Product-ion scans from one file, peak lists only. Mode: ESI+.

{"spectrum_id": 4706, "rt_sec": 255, "m_z": [184.1000], "intensity": [1.00]}

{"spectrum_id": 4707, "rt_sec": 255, "m_z": [184.1000], "intensity": [1.00]}

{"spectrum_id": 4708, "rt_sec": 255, "m_z": [184.1000], "intensity": [1.00]}

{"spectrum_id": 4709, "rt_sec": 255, "m_z": [184.1000], "intensity": [1.00]}

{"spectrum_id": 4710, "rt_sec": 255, "m_z": [184.1000], "intensity": [1.00]}

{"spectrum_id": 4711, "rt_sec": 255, "m_z": [184.1000], "intensity": [1.00]}

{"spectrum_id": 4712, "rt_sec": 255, "m_z": [346.3000], "intensity": [1.00]}

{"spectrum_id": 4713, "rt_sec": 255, "m_z": [627.5000], "intensity": [1.00]}

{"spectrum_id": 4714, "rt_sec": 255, "m_z": [649.5000], "intensity": [1.00]}

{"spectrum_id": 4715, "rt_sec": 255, "m_z": [184.1000], "intensity": [1.00]}

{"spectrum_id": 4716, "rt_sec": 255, "m_z": [623.5000], "intensity": [1.00]}

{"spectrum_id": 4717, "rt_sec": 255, "m_z": [570.6000], "intensity": [1.00]}

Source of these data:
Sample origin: Mus musculus
Acquired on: Agilent 6460 QQQ
Preparation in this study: Liver extracted with 80% methanol; condensates separated by centrifugation; fractions methanol-extracted, reconstituted in 70% acetonitrile, spiked with SPLASH LIPIDOMIX; C18 reversed-phase LC, Agilent 6460 QQQ targeted.
Study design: Mouse liver metabolites were mixed with condensates of the MED1 low-complexity domain and phage lambda RNA. Input, aqueous and condensate phases were compared to quantify phospholipid enrichment using isotope-labelled standards. Subsets varied the timing of metabolite addition and the heat step.
Material: liver metabolite extract with MED1 condensates
Method: standard dilution 1 in 300
Fraction: condensate
Extract: no heat step
Treatment: MED1 low-complexity domain with 150 nM RNA
Metabolite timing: added before incubation
Project: Biomolecular condensates create phospholipid-enriched microenvironments (Part 6)
Repository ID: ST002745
